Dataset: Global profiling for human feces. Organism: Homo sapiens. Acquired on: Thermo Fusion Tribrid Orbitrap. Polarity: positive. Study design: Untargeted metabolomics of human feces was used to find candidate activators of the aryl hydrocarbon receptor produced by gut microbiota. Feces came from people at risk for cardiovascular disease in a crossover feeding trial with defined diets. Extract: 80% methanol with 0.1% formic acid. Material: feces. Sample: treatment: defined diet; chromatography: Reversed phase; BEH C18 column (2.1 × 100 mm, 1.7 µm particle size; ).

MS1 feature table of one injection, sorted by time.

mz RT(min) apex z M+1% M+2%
125.096 3.49 1.0e5 - - -
215.176 3.49 9.7e4 - - -
268.155 3.49 8.2e4 - - -
245.100 3.51 3.5e5 - - -
274.202 3.51 2.3e5 - - -
241.071 3.51 1.6e5 - - -
232.118 3.51 1.5e5 - - -
332.149 3.51 9.8e4 - - -
126.078 3.51 7.2e4 - - -
130.065 3.53 4.9e5 - - -
309.181 3.53 3.6e5 - - -
283.129 3.53 2.8e5 - - -
191.118 3.53 2.7e5 - - -
225.087 3.53 2.2e5 - - -
325.176 3.53 1.9e5 - - -
354.203 3.53 1.8e5 - - -
263.103 3.53 1.8e5 - - -
174.092 3.53 1.4e5 - - -
204.160 3.53 1.3e5 - - -
222.149 3.53 1.2e5 - - -
287.197 3.53 1.1e5 - - -
299.160 3.53 1.1e5 - - -
338.171 3.53 1.1e5 - - -
330.134 3.53 1.0e5 - - -
161.060 3.53 9.9e4 - - -
286.176 3.53 9.8e4 - - -
314.139 3.53 9.2e4 - - -
238.144 3.53 9.1e4 - - -
326.124 3.53 9.1e4 - - -
245.129 3.53 8.8e4 - - -
251.103 3.55 8.8e5 - - -
255.087 3.55 2.6e5 - - -
337.176 3.55 2.6e5 - - -
278.102 3.55 2.3e5 - - -
141.091 3.55 2.3e5 - - -
361.140 3.55 2.0e5 - - -
359.098 3.55 1.8e5 - - -
301.071 3.55 1.8e5 - - -
362.124 3.55 1.6e5 - - -
289.071 3.55 1.5e5 - - -
294.145 3.55 1.3e5 - - -
320.149 3.55 1.1e5 - - -
152.034 3.55 1.1e5 - - -
269.102 3.55 8.8e4 - - -
263.092 3.55 8.5e4 - - -
302.103 3.55 7.6e4 - - -
121.101 3.55 7.4e4 - - -
257.186 3.55 7.2e4 - - -
190.050 3.57 4.5e5 - - -
201.076 3.57 3.1e5 - - -
261.124 3.57 3.1e5 - - -
285.145 3.57 2.0e5 - - -
273.097 3.57 1.2e5 - - -
164.107 3.57 8.8e4 - - -
244.097 3.59 3.0e5 - - -
203.082 3.59 1.7e5 - - -
303.171 3.59 1.2e5 - - -
293.186 3.61 9.3e5 1 15 -
265.155 3.61 3.1e5 - - -
275.092 3.61 1.5e5 - - -
264.160 3.61 1.1e5 - - -
293.150 3.63 1.3e6 1 13 -
211.083 3.63 9.0e5 - - -
211.108 3.63 8.0e5 - - -
331.223 3.63 7.2e5 - - -
255.170 3.63 3.7e5 - - -
285.108 3.63 1.2e5 - - -
324.156 3.63 8.8e4 - - -
173.092 3.63 7.4e4 - - -
139.039 3.65 1.4e6 - - -
187.181 3.65 1.2e6 - - -
296.197 3.65 3.2e5 - - -
380.134 3.65 3.0e5 - - -
218.118 3.65 2.9e5 - - -
261.145 3.65 2.3e5 - - -
351.228 3.65 1.7e5 - - -
216.087 3.65 1.2e5 - - -
320.711 3.65 1.1e5 - - -
207.149 3.65 1.0e5 - - -
283.176 3.65 9.8e4 - - -
379.114 3.65 8.6e4 - - -
193.097 3.65 7.3e4 - - -
267.134 3.67 1.3e6 1 13 -
309.157 3.67 5.7e5 2 24 -
166.050 3.67 5.4e5 - - -
265.082 3.67 5.2e5 - - -
393.173 3.67 3.0e5 - - -
320.186 3.67 2.4e5 - - -
246.134 3.67 2.2e5 - - -
301.165 3.67 2.0e5 - - -
353.181 3.67 1.9e5 - - -
260.103 3.67 1.5e5 - - -
325.139 3.67 1.3e5 - - -
336.180 3.67 1.2e5 - - -
379.150 3.67 1.2e5 - - -
283.165 3.67 1.1e5 - - -
111.969 3.67 1.0e5 - - -
235.060 3.67 9.7e4 - - -
114.092 3.68 1.3e6 1 7 -
167.082 3.68 8.5e5 - - -
243.077 3.68 4.5e5 - - -
278.139 3.68 3.4e5 - - -
197.075 3.68 2.8e5 - - -
289.212 3.68 2.6e5 - - -
188.165 3.68 2.3e5 - - -
188.107 3.68 1.3e5 - - -
300.145 3.68 8.6e4 - - -
289.118 3.68 7.6e4 - - -
147.081 3.68 7.5e4 - - -
314.208 3.70 1.3e6 1 16 -
323.197 3.70 1.1e6 1 18 -
295.165 3.70 8.4e5 1 17 -
347.124 3.70 3.1e5 - - -
77.999 3.70 2.1e5 - - -
206.045 3.70 1.5e5 - - -
270.113 3.70 1.1e5 - - -
90.526 3.70 9.8e4 - - -
284.149 3.70 8.4e4 - - -
315.134 3.70 7.1e4 - - -
102.092 3.72 6.5e5 - - -
144.081 3.72 2.6e5 - - -
199.097 3.72 1.8e5 - - -
311.172 3.72 1.5e5 - - -
199.144 3.72 1.5e5 - - -
366.166 3.72 1.4e5 - - -
247.144 3.72 1.2e5 - - -
278.114 3.72 1.1e5 - - -
265.107 3.72 1.1e5 - - -
312.144 3.72 9.9e4 - - -
270.097 3.72 8.3e4 - - -
123.092 3.72 7.4e4 - - -
386.229 3.74 1.2e6 1 17 -
95.086 3.74 3.1e5 - - -
123.081 3.74 3.0e5 - - -
230.118 3.74 2.6e5 - - -
241.155 3.74 1.8e5 - - -
249.087 3.74 1.7e5 - - -
316.118 3.74 1.4e5 - - -
273.124 3.74 1.1e5 - - -
229.118 3.74 1.1e5 - - -
274.144 3.74 1.0e5 - - -
311.113 3.74 9.8e4 - - -
189.139 3.74 8.1e4 - - -
311.124 3.74 8.0e4 - - -
188.071 3.76 1.1e6 - - -
309.181 3.76 1.0e6 - - -
337.186 3.76 7.7e5 1 16 -
240.123 3.76 6.7e5 - - -
210.076 3.76 5.9e5 - - -
281.150 3.76 5.5e5 - - -
243.123 3.76 5.3e5 - - -
261.134 3.76 4.9e5 - - -
263.139 3.76 4.6e5 - - -
134.097 3.76 3.5e5 - - -
250.119 3.76 3.3e5 - - -
272.128 3.76 2.6e5 - - -
319.129 3.76 2.6e5 - - -
303.134 3.76 2.1e5 - - -
227.128 3.76 1.9e5 - - -
187.097 3.76 1.6e5 - - -
239.103 3.76 1.2e5 - - -
201.160 3.76 1.1e5 - - -
357.144 3.76 1.1e5 - - -
357.212 3.76 1.1e5 - - -
222.149 3.76 1.0e5 - - -
144.074 3.76 9.7e4 - - -
341.171 3.76 8.8e4 - - -
180.066 3.78 7.3e5 - - -
221.081 3.78 3.1e5 - - -
174.055 3.78 2.8e5 - - -
298.129 3.78 2.6e5 - - -
251.665 3.78 1.8e5 - - -
292.129 3.78 1.6e5 - - -
337.176 3.78 1.0e5 - - -
205.086 3.78 9.1e4 - - -
221.129 3.78 8.1e4 - - -
237.087 3.78 7.5e4 - - -
184.097 3.80 1.1e6 - - -
163.039 3.80 8.2e5 - - -
325.071 3.80 6.0e5 - - -
233.044 3.80 4.9e5 - - -
98.512 3.80 3.9e5 - - -
343.081 3.80 3.5e5 - - -
147.044 3.80 2.7e5 - - -
359.097 3.80 1.6e5 - - -
161.060 3.80 1.6e5 - - -
373.281 3.80 1.4e5 - - -
359.076 3.80 1.4e5 - - -
257.150 3.80 1.3e5 - - -
87.004 3.80 8.2e4 - - -
207.065 3.82 3.1e5 - - -
232.133 3.82 2.1e5 - - -
238.144 3.82 1.7e5 - - -
155.107 3.82 1.6e5 - - -
313.071 3.82 1.6e5 - - -
195.149 3.82 1.1e5 - - -
196.061 3.82 1.0e5 - - -
134.060 3.84 9.7e5 - - -
144.021 3.84 5.8e5 - - -
153.026 3.84 5.6e5 - - -
227.034 3.84 5.4e5 - - -
152.007 3.84 4.4e5 - - -
227.103 3.84 4.0e5 - - -
181.072 3.84 3.9e5 - - -
313.139 3.84 2.9e5 - - -
161.012 3.84 2.9e5 - - -
303.006 3.84 2.6e5 - - -
217.155 3.84 2.5e5 - - -
209.058 3.84 2.3e5 - - -
144.045 3.84 2.1e5 - - -
307.985 3.84 2.0e5 - - -
148.039 3.84 1.7e5 - - -
391.161 3.84 1.7e5 - - -
116.050 3.84 1.5e5 - - -
252.159 3.84 1.2e5 - - -
288.087 3.84 9.4e4 - - -
326.160 3.84 8.8e4 - - -
201.112 3.84 8.4e4 - - -
141.102 3.84 7.7e4 - - -
263.103 3.84 7.7e4 - - -
235.658 3.86 5.5e5 2 22 -
322.213 3.86 2.3e5 - - -
437.203 3.86 1.4e5 - - -
346.129 3.86 1.1e5 - - -
348.144 3.86 9.8e4 - - -
268.154 3.86 9.2e4 - - -
193.097 3.86 7.6e4 - - -
325.176 3.88 3.9e5 - - -
293.113 3.88 3.7e5 - - -
330.197 3.88 3.6e5 2 49 -
280.154 3.88 1.9e5 - - -
179.082 3.88 8.2e4 - - -
160.076 3.90 1.3e5 - - -
327.191 3.90 8.0e4 - - -
129.074 3.90 7.6e4 - - -
297.181 3.92 4.2e5 - - -
218.139 3.92 3.6e5 - - -
329.113 3.92 1.6e5 - - -
270.134 3.92 1.0e5 - - -
219.113 3.92 9.0e4 - - -
215.655 3.94 1.5e5 - - -
300.202 3.96 8.0e5 - - -
209.129 3.96 7.4e5 - - -
188.165 3.96 4.0e5 - - -
258.097 3.96 2.6e5 - - -
177.055 3.96 2.2e5 - - -
301.176 3.96 2.1e5 - - -
193.050 3.96 1.6e5 - - -
307.129 3.96 1.6e5 - - -
230.081 3.96 1.4e5 - - -
301.212 3.96 1.3e5 - - -
155.118 3.96 1.2e5 - - -
276.134 3.96 1.2e5 - - -
195.123 3.96 9.1e4 - - -
167.034 3.96 9.1e4 - - -
135.044 3.96 8.2e4 - - -
320.149 3.96 7.8e4 - - -
211.060 3.96 7.7e4 - - -
221.081 3.98 6.3e5 - - -
305.157 3.98 6.1e5 - - -
120.081 3.98 5.7e5 - - -
205.050 3.98 2.5e5 - - -
223.060 3.98 1.7e5 - - -
362.208 3.98 1.6e5 - - -
156.106 3.98 1.4e5 - - -
295.129 3.98 1.1e5 - - -
366.203 3.98 1.1e5 - - -
305.113 3.98 1.0e5 - - -
127.047 3.98 1.0e5 - - -
245.129 3.98 9.8e4 - - -
310.176 3.98 9.4e4 - - -
255.098 3.98 8.5e4 - - -
299.160 3.98 8.5e4 - - -
347.160 3.98 8.1e4 - - -
157.099 3.98 7.7e4 - - -
231.170 4.00 5.3e5 - - -
201.076 4.00 2.6e5 - - -
279.170 4.00 2.5e5 - - -
297.155 4.00 2.3e5 - - -
301.071 4.00 1.9e5 - - -
373.281 4.00 1.8e5 - - -
286.144 4.00 1.6e5 - - -
306.145 4.00 1.5e5 - - -
156.098 4.00 1.4e5 - - -
208.133 4.00 1.2e5 - - -
110.097 4.00 1.2e5 - - -
275.139 4.00 1.1e5 - - -
90.009 4.00 8.0e4 - - -
116.079 4.00 7.9e4 - - -
265.107 4.00 7.7e4 - - -
339.192 4.02 5.4e5 - - -
184.112 4.02 3.5e5 - - -
111.081 4.02 3.0e5 - - -
246.113 4.02 2.8e5 - - -
237.160 4.02 1.7e5 - - -
248.186 4.02 1.7e5 - - -
190.108 4.02 1.3e5 - - -
251.176 4.02 1.1e5 - - -
234.149 4.02 1.1e5 - - -
184.133 4.02 8.6e4 - - -
251.139 4.02 8.0e4 - - -
344.149 4.02 7.7e4 - - -
87.004 4.02 7.5e4 - - -
139.095 4.02 7.5e4 - - -
364.139 4.02 7.0e4 - - -
335.172 4.04 1.1e6 - - -
310.147 4.04 5.5e5 - - -
313.155 4.04 4.8e5 - - -
233.129 4.04 3.9e5 - - -
200.128 4.04 3.1e5 - - -
322.176 4.04 2.2e5 - - -
329.150 4.04 1.7e5 - - -
315.192 4.04 1.4e5 - - -
241.107 4.04 1.1e5 - - -
333.144 4.04 8.6e4 - - -
162.091 4.04 7.2e4 - - -
136.076 4.06 5.2e5 - - -
295.202 4.06 2.6e5 - - -
291.170 4.06 2.3e5 - - -
395.218 4.06 2.0e5 - - -
235.060 4.06 1.6e5 - - -
296.149 4.06 1.5e5 - - -
325.071 4.06 1.2e5 - - -
251.092 4.06 1.2e5 - - -
285.123 4.06 1.1e5 - - -
243.113 4.06 1.1e5 - - -
285.181 4.06 1.1e5 - - -
346.129 4.06 9.7e4 - - -
265.118 4.06 8.2e4 - - -
236.128 4.06 7.5e4 - - -
330.202 4.06 7.4e4 - - -
307.202 4.08 5.4e5 1 18 -
266.102 4.08 3.6e5 - - -
228.102 4.08 2.2e5 - - -
229.071 4.08 1.3e5 - - -
282.170 4.08 1.3e5 - - -
254.139 4.08 1.2e5 - - -
336.192 4.08 1.1e5 - - -
285.145 4.08 9.5e4 - - -
313.176 4.08 9.3e4 - - -
429.177 4.08 8.8e4 - - -
256.154 4.08 8.7e4 - - -
103.054 4.08 7.9e4 - - -
238.144 4.08 7.2e4 - - -
174.149 4.10 3.4e5 - - -
215.082 4.10 2.0e5 - - -
382.245 4.10 1.9e5 - - -
219.077 4.10 1.5e5 - - -
169.076 4.10 1.5e5 - - -
132.066 4.10 8.1e4 - - -
295.165 4.12 9.5e5 1 14 -
229.118 4.12 8.6e4 - - -
190.050 4.14 1.1e6 1 9 -
303.228 4.14 2.7e5 - - -
349.139 4.14 2.2e5 - - -
144.021 4.14 1.4e5 - - -
153.026 4.14 1.4e5 - - -
155.107 4.14 1.1e5 - - -
230.042 4.16 2.0e5 - - -
385.176 4.16 1.7e5 - - -
296.197 4.16 1.3e5 - - -
300.192 4.16 1.2e5 - - -
220.133 4.16 7.8e4 - - -
243.134 4.16 7.3e4 - - -
231.113 4.18 9.4e5 - - -
273.217 4.18 4.4e5 - - -
198.076 4.18 2.5e5 - - -
300.123 4.18 2.2e5 - - -
266.186 4.18 1.7e5 - - -
145.105 4.18 1.6e5 - - -
315.134 4.18 1.4e5 - - -
279.086 4.18 1.4e5 - - -
317.113 4.18 1.3e5 - - -
260.092 4.18 1.2e5 - - -
358.197 4.18 1.0e5 - - -
241.155 4.18 9.4e4 - - -
337.176 4.18 8.2e4 - - -
199.181 4.18 7.3e4 - - -
100.112 4.18 7.2e4 - - -
345.097 4.20 9.1e5 1 21 -
125.060 4.20 7.3e5 - - -
316.223 4.20 2.6e5 - - -
221.165 4.20 2.5e5 - - -
235.108 4.20 1.1e5 - - -
199.144 4.20 9.8e4 - - -
235.097 4.20 7.2e4 - - -
195.123 4.20 7.1e4 - - -
241.658 4.22 3.3e5 2 29 -
208.108 4.22 3.0e5 - - -
281.102 4.22 1.1e5 - - -
153.074 4.22 8.2e4 - - -
137.046 4.22 7.2e4 - - -
255.170 4.24 4.0e5 - - -
327.101 4.24 3.9e5 - - -
437.203 4.24 3.3e5 - - -
262.119 4.24 2.1e5 - - -
234.124 4.24 1.8e5 - - -
358.165 4.24 1.3e5 - - -
250.119 4.24 1.3e5 - - -
364.179 4.24 1.1e5 - - -
